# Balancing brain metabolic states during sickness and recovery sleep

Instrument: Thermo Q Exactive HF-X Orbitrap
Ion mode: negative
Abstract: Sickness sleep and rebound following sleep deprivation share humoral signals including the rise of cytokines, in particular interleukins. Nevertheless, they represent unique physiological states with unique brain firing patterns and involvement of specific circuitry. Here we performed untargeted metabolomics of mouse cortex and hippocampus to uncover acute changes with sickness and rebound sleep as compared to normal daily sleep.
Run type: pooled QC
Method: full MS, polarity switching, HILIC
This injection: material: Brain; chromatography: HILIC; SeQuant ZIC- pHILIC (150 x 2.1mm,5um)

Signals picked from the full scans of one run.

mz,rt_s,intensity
451.0860,562,3.3e5
349.0885,563,5.0e6
74.0246,563,1.9e6
273.0379,563,1.8e6
174.0513,563,1.4e6
108.0423,563,7.9e5
205.9602,563,5.8e5
273.9659,563,3.7e5
152.9957,563,3.5e5
425.1361,563,3.2e5
371.0705,564,1.8e6
411.0782,564,8.4e5
157.0334,564,6.7e5
116.0069,564,3.8e5
307.1143,564,3.5e5
174.9562,565,4.6e6
207.9557,565,3.7e5
91.0399,565,3.7e5
166.0291,565,3.1e5
143.1075,566,3.5e6
78.9589,566,2.8e6
320.9870,566,6.4e5
386.0619,566,5.5e5
329.0599,566,4.7e5
131.0348,566,4.2e5
109.0405,566,4.1e5
89.0243,567,1.5e6
368.0359,567,5.4e5
382.0999,567,3.9e5
154.0120,567,3.2e5
91.0220,568,4.8e6
178.0540,568,2.9e6
114.0195,568,2.6e6
112.0515,568,2.6e6
117.0191,568,1.0e6
346.0542,569,4.2e6
93.0344,569,4.2e6
138.0195,569,3.7e6
156.9459,569,1.6e6
304.0436,569,1.0e6
